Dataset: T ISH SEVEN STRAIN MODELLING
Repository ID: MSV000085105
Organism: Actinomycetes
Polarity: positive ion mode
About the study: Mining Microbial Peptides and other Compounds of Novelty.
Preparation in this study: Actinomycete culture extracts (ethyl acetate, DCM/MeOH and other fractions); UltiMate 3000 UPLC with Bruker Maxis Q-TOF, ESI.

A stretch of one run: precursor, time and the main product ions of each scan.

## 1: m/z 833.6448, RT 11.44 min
309.2759 1
310.2789 2
311.2845 1
833.6420 100

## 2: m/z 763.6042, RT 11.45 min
141.0537 1
255.2298 1
283.2608 6
284.2697 1
309.2780 1
505.3559 1
562.3907 1
631.5276 1
760.6686 1
761.5923 1
763.6020 100

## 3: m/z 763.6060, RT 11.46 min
283.2671 2
284.2703 1
761.5976 2
763.6077 100

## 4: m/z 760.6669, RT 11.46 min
207.0276 7
211.0997 3
253.0402 2
255.2392 4
283.2646 100
284.2660 22
309.2782 77
310.2823 15
311.2830 4
315.1905 2
367.1969 2
505.3362 4
551.5121 3
567.4037 2
599.5223 2
760.6665 6

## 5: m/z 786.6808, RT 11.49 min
111.1134 3
175.0346 2
207.0218 3
239.0905 2
283.2567 9
309.2760 31
310.2718 9
311.2901 100
312.2928 15
427.1429 2
583.2473 2
717.5542 2
783.5073 2

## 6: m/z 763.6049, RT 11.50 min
763.6035 100

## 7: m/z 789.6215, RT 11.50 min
239.0953 1
283.2597 1
309.2800 2
310.2823 1
311.2937 23
312.2972 3
587.5485 1
588.5497 1
789.6204 100

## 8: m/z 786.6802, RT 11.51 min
177.1601 2
239.0941 3
240.0994 2
283.2629 18
284.2663 2
309.2791 100
310.2815 27
311.2921 86
312.2961 22
313.2918 3
397.3419 2
483.1743 2
697.4863 2
746.7142 3
783.5501 3
786.6829 5

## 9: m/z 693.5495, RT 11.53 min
283.2566 1
284.2629 1
437.3193 1
693.5546 100

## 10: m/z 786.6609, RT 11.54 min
176.0627 5
309.1961 4
309.2733 100
310.2292 4
310.2766 39
311.2877 38
312.2839 8
507.3500 2

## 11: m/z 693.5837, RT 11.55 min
283.2565 100
284.2553 71
284.3034 47
285.2902 57
437.3181 63

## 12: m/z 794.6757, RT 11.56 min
114.0421 5
131.1181 5
167.0492 6
175.0913 5
178.9472 5
229.1626 5
239.0948 8
358.0415 5
374.9547 6
405.2313 5
508.3669 5
549.5046 5
555.3812 7
685.2213 5
737.5020 5
746.0751 5
790.5969 95
790.7826 5
791.6012 100
792.5617 34
792.6252 48
792.6904 15

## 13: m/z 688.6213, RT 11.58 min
255.2244 6
283.2613 100
284.2655 16
285.2692 2
311.2935 4

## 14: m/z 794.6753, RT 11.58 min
115.9648 8
147.0782 11
167.0510 8
185.0593 6
189.0158 11
201.0475 6
207.0400 6
217.1659 6
231.0609 13
355.3215 7
378.3109 8
507.3782 10
508.3783 7
587.5370 6
755.3349 8
756.6369 8
790.5342 6
790.6122 89
791.6240 100
791.7098 9
792.5067 7
792.6221 35

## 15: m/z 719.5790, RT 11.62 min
719.5770 100

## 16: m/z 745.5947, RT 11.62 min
149.1243 1
190.9056 1
228.0036 1
265.2517 1
283.2603 4
293.2020 2
309.2809 1
310.2805 2
311.2878 4
316.1912 1
411.2104 1
440.9537 1
472.9575 1
474.3097 1
539.3980 2
556.3724 1
577.0175 1
645.5380 1
678.5934 1
680.5119 1
742.6335 2
745.5950 100

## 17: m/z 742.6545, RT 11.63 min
120.9883 10
121.0973 7
149.0593 6
153.1210 7
195.9469 6
201.0764 7
233.1869 8
246.0457 6
283.2659 21
299.1040 7
309.2784 100
310.2896 27
311.2942 17
318.3034 6
367.0721 8
399.0819 6
419.2346 6
455.3698 6
477.2716 6
587.5337 6
657.3758 7
742.6572 7

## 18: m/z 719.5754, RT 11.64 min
283.2603 1
719.5755 100

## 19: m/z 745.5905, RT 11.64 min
195.0983 1
309.2740 3
310.2799 1
311.2930 5
312.2878 1
679.5831 1
743.5587 1
745.5917 100

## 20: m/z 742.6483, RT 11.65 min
129.9853 5
161.0095 4
176.0652 7
198.0893 4
283.2619 12
286.2840 6
294.2476 6
305.1405 4
309.2788 100
310.2794 28
311.2884 51
312.3019 9
328.2288 4
463.3308 4
523.9898 5
677.0048 5
705.7056 5
739.5822 7
740.5280 12
740.6614 5
742.6500 7

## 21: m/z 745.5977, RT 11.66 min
309.2773 1
311.2901 5
312.2936 2
745.5870 100

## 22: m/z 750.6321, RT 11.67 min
107.0851 1
203.0334 1
243.2021 1
311.2974 1
341.1914 1
371.0042 1
469.2347 1
546.1789 1
705.4975 1
746.5950 24
747.5966 31
748.5976 8
750.6235 100

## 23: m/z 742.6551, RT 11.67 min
125.1358 3
127.1112 3
129.9846 2
132.9864 2
155.1443 2
176.0638 2
213.1014 2
253.1387 3
283.2557 3
309.2785 100
310.2802 17
311.2925 41
312.2921 5
396.9781 3
440.0046 2
463.3348 2
489.3613 3
738.6823 2
739.6162 2
740.1064 2
740.6093 2
740.6445 2

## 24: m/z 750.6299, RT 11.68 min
746.5966 16
747.6086 20
748.6160 6
750.6293 100

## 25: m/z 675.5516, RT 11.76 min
133.0780 2
233.0773 2
255.2286 3
256.2396 1
261.0453 2
275.0884 2
281.2457 2
283.2661 4
284.2597 3
309.2728 2
310.2780 1
327.2349 4
332.9697 2
390.9784 2
557.4654 1
564.3616 2
595.0507 2
606.5165 2
617.3721 1
673.4554 2
673.6443 1
675.5583 100

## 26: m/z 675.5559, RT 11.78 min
157.0616 1
174.9510 1
225.1948 1
241.0967 1
255.2390 1
278.1499 1
281.2459 1
283.2608 3
287.0995 1
309.2768 1
310.2947 1
316.0434 1
327.2138 1
329.2406 1
341.1867 1
356.9927 1
381.1183 1
393.2979 1
511.0159 1
655.9953 1
672.9796 1
675.5505 100

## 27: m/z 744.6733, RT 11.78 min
97.0977 2
107.0824 3
283.2885 2
309.2810 7
310.2744 3
311.2976 100
312.2967 18
313.3091 3
339.3269 3
390.2515 2

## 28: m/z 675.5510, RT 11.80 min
151.1016 1
162.0465 1
201.9661 1
225.0656 1
240.9597 1
255.2302 1
256.2403 1
283.2657 2
295.1078 1
311.1440 1
400.9999 1
452.4132 1
470.1155 1
491.0331 1
536.9781 1
539.2250 1
541.4393 1
552.9216 1
569.4956 1
604.5382 1
673.5223 1
675.5537 100

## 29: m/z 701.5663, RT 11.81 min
116.9625 3
117.0912 5
134.0579 3
181.1227 3
204.0630 4
265.2586 3
282.2833 3
283.2654 3
309.2740 4
311.3039 3
326.3080 8
327.3015 3
367.1714 4
397.0107 3
440.0226 3
451.1789 3
467.3971 2
490.0163 3
569.4955 5
632.5430 8
699.6641 5
701.5718 100

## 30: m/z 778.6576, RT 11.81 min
134.9956 15
135.1051 7
211.0993 8
258.1357 7
269.1162 6
285.1440 6
299.0728 7
304.1696 6
311.2803 8
314.3055 6
329.1416 10
333.1602 8
367.2119 6
429.1683 7
475.0484 9
481.1483 11
640.3447 7
759.0468 7
775.5514 9
775.6239 13
776.6665 11
778.6599 100

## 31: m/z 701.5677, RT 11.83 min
159.1088 2
176.0612 2
191.0119 2
221.0830 2
255.9892 3
281.2524 2
282.0526 2
283.2611 3
285.6938 2
304.2748 2
309.2788 2
310.2708 3
349.9846 2
423.1730 2
509.5754 3
565.2827 2
622.0112 2
632.5350 2
636.2765 2
656.4510 3
698.5703 2
701.5683 100

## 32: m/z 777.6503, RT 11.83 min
115.9617 2
169.1281 3
213.1651 2
214.0688 2
269.1497 2
284.2628 2
309.2822 3
311.2988 4
313.3015 2
473.2653 2
541.0068 2
658.8017 4
706.6133 4
714.6646 2
774.6395 2
775.6356 10
777.6545 100

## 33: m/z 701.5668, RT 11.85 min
117.9561 2
225.0613 2
237.2142 1
283.0049 2
297.2663 2
299.0668 1
307.2557 1
309.2798 1
310.3019 2
311.2912 3
318.1032 2
320.1198 2
330.8556 2
339.2190 2
411.3082 2
413.2272 1
463.0818 2
569.4699 2
701.5665 100

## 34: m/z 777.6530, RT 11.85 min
149.0410 4
158.9654 7
162.9920 3
192.1042 5
237.1171 3
268.0986 3
311.2920 7
312.2971 3
314.2090 4
353.2339 4
355.0660 3
469.3091 4
479.0343 3
483.2494 4
504.4295 3
553.0181 3
553.4904 4
710.6087 3
756.0375 3
773.6818 4
775.6321 16
777.6571 100

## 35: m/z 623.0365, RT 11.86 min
164.1024 18
205.1197 18
225.0439 25
247.9267 21
288.9456 17
311.2846 28
311.9565 20
331.9555 19
334.9391 17
393.9709 45
413.9623 55
415.9604 36
455.9757 16
458.9603 22
475.9789 43
477.9835 37
478.9820 25
495.9863 17
539.9928 88
562.9764 19
621.5179 18
623.0355 100

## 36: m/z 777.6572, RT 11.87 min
117.9568 2
149.0466 4
207.1305 3
239.0920 2
267.1143 3
279.2319 3
311.3021 3
335.1453 2
342.1889 4
451.4094 3
469.3256 3
470.8533 3
497.3727 3
501.3144 3
529.9734 3
556.9940 3
593.3810 2
705.6239 2
753.9555 3
773.6333 3
775.6297 11
777.6478 100

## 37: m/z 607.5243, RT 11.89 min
139.0744 5
176.0047 7
180.9871 12
184.8955 6
189.0094 6
207.0979 6
239.0961 5
241.0388 5
280.2682 6
282.2667 5
283.9738 5
292.1309 7
309.3155 5
310.3054 10
327.2305 17
378.2610 6
409.0113 5
521.9469 5
605.3476 8
605.5214 12
607.5309 100

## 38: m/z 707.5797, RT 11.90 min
172.0340 6
176.0682 7
190.9704 6
195.1359 5
213.9765 7
219.0696 5
292.3043 5
347.2665 5
352.1552 5
357.1861 5
369.3440 6
463.2056 5
481.2742 5
495.2769 10
500.3745 6
551.3166 10
607.3945 12
621.5298 6
703.5911 8
704.5817 19
705.5915 23
707.5789 100

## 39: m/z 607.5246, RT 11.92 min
130.0715 4
163.0679 4
176.0610 4
197.9753 6
218.9989 4
281.2899 4
282.2846 9
283.2623 5
299.3035 4
311.2959 6
330.9603 4
337.9932 6
358.9743 4
370.2586 4
413.3951 4
419.1974 4
474.0131 4
511.2974 5
527.9520 4
541.4149 6
605.5150 9
607.5253 100

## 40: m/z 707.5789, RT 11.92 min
131.0713 4
176.0649 4
204.0777 4
215.1415 5
229.0222 4
269.1609 5
283.2596 3
375.2055 4
401.2683 4
423.3367 4
495.2640 5
496.2595 3
551.3209 15
593.3940 4
607.3827 7
621.5280 3
663.4375 5
703.5916 5
704.5897 14
705.5172 4
705.5971 11
707.5801 100

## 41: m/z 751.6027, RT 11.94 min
165.0201 2
201.1657 2
204.0057 2
269.0355 2
269.2520 2
287.1244 2
298.3019 2
329.0969 2
393.9748 3
398.9533 2
495.3558 2
520.3492 2
579.3607 5
580.2003 2
679.5367 2
680.5945 2
705.5013 7
706.4919 2
708.5079 3
749.0126 2
749.6246 45
751.6058 100

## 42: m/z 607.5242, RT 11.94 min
168.0509 4
215.0647 3
299.2987 4
309.2832 6
309.3272 6
310.3063 14
327.3365 6
367.3203 4
605.5100 29
607.5266 100

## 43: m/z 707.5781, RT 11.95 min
135.0065 6
148.9830 5
176.0716 6
226.9491 4
309.1142 7
323.2158 5
339.1946 6
347.1728 4
461.1134 6
491.2143 4
495.2494 7
496.2590 5
535.2933 5
571.0159 4
588.0679 4
607.3829 4
663.4303 4
704.5825 8
705.3868 5
705.5919 9
705.6379 6
707.5757 100

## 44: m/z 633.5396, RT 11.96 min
124.0874 4
208.9084 4
222.1264 4
247.0517 5
253.0376 7
266.1887 5
484.3109 4
524.9551 5
528.2995 4
631.4395 14
631.5026 6
631.5262 7
633.5430 100

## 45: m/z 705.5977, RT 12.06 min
109.0988 2
199.0905 2
243.2112 2
277.0687 3
283.2627 5
290.9541 3
297.2792 7
298.2993 2
309.1643 2
311.2943 10
312.2983 3
373.2138 2
454.9587 3
464.9616 3
495.2596 4
551.3211 3
607.3840 4
691.7309 2
701.5865 4
702.5496 3
703.5798 3
705.6026 100

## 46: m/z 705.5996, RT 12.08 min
95.0837 1
106.9530 2
115.0739 1
163.0860 1
174.0559 1
185.0933 1
255.2308 1
269.2506 1
283.2601 7
284.2618 2
311.1299 1
311.2921 4
312.3116 2
344.1700 1
357.0593 1
378.0974 1
469.3641 1
495.2713 2
510.0290 1
663.4457 2
702.5668 2
705.5999 100

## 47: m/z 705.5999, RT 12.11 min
137.1372 1
210.1562 1
240.9637 1
241.9908 1
259.0614 1
269.2456 1
270.2545 1
283.2643 6
284.2738 1
297.2718 1
298.2795 1
311.2946 4
312.2990 2
353.1884 1
410.2505 1
432.9840 1
551.3334 1
607.3977 1
702.4771 1
702.5660 1
703.6143 1
705.5990 100

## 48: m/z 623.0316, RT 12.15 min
247.9361 9
269.9443 6
274.9339 6
285.9518 5
331.9553 24
332.9400 6
349.9667 6
351.9606 14
391.9735 7
393.9688 25
411.9944 6
413.9796 12
415.9734 19
455.9857 26
457.9772 8
475.9925 29
477.9863 45
540.0064 100
541.0134 13
558.0231 30
559.0178 8
623.0302 100

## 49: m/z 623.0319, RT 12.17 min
248.9799 4
287.9476 4
289.9413 9
290.9301 6
311.9547 9
331.9551 12
351.9601 7
373.9608 7
391.9810 5
393.9741 16
413.9730 14
415.9740 15
455.9858 20
457.9812 6
475.9927 18
477.9901 39
478.9895 7
540.0045 100
541.0093 7
558.0207 20
559.0224 5
623.0305 78

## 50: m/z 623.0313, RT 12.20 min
245.9381 7
269.9335 6
289.9418 10
291.9414 5
331.9518 11
333.9438 5
351.9629 8
353.9554 6
373.9629 5
393.9699 33
395.9637 6
413.9723 12
415.9735 14
455.9934 16
456.9856 5
457.9805 9
475.9956 22
477.9903 40
540.0066 100
541.0065 11
558.0135 29
623.0334 74

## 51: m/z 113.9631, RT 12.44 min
100.9572 46
103.9391 65
105.9398 73
107.0596 100
108.0672 73

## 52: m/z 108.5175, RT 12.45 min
98.9625 28
99.9488 100
102.9532 29

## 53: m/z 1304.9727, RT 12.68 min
125.9930 9
348.9056 8
540.9911 8
545.7092 8
561.9988 11
582.0131 22
602.0101 17
643.9490 14
663.9445 16
681.9628 14
683.9464 45
684.9479 10
685.9601 24
686.9461 9
701.9606 100
702.9573 15
703.9627 67
711.9644 15
713.9442 22
986.5107 9
1005.5460 11
1237.1029 10

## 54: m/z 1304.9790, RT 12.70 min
230.8923 7
540.0077 10
582.0132 13
602.0167 9
617.9393 7
622.0251 25
623.0406 7
637.9468 8
681.9586 15
683.9520 43
684.9643 10
685.9464 19
692.6671 5
701.9629 100
702.9651 16
703.9619 56
704.9751 6
711.9567 25
713.9489 8
724.9900 6
780.4163 6
1036.8562 6

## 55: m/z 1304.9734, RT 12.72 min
477.9980 8
560.9996 14
582.0158 16
583.0200 11
602.0461 15
622.0336 26
623.0322 9
663.9440 14
681.9479 29
683.9526 41
684.9729 10
685.9544 36
701.8669 8
701.9578 100
702.9661 26
703.9631 60
704.9741 10
706.9810 10
711.9532 17
713.9412 8
818.6219 14
1061.3663 11

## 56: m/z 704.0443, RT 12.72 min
176.0403 7
214.9174 8
250.9418 14
261.0709 6
284.9208 7
290.9216 7
388.8237 7
420.7921 7
486.7748 7
517.0323 11
520.9304 7
546.9520 6
554.6720 7
582.0107 10
602.0336 8
603.0567 7
622.0325 10
635.7138 7
644.0123 100
645.0149 14
647.7307 7
694.7903 6

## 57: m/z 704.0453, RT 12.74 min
98.9905 8
109.9608 8
131.9748 7
231.9284 6
266.9073 11
307.9718 6
384.8582 6
433.9842 7
436.7837 6
437.7224 6
507.1797 7
540.9957 6
547.9270 5
558.0153 6
561.7867 8
582.0214 7
602.0222 6
619.9587 6
622.0321 12
626.2465 6
644.0112 100
645.0172 26

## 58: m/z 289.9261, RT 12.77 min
133.9684 8
172.8596 19
182.9279 8
190.8753 17
191.0235 10
192.9090 7
198.8970 24
200.8628 7
207.0140 10
208.8385 8
208.8844 9
215.9046 21
220.8772 10
225.8937 8
226.8945 100
227.9607 11
228.9363 14
231.0342 7
233.9333 8
238.9157 8
278.0211 9
282.8820 9

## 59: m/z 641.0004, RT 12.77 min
115.9773 13
178.9800 12
205.0192 13
210.9195 12
236.8426 12
259.8920 17
266.9076 21
284.9402 13
378.8474 11
402.0337 12
417.0338 12
431.3362 13
470.0090 11
500.8422 12
518.0073 12
518.3088 15
534.2287 22
556.6902 12
602.0273 100
606.7162 11
622.0312 37
624.1041 12

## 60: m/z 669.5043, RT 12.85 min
266.9116 3
411.2531 2
415.9715 2
529.0414 2
540.0056 6
602.0174 12
622.0287 100
623.0303 21
624.0402 2
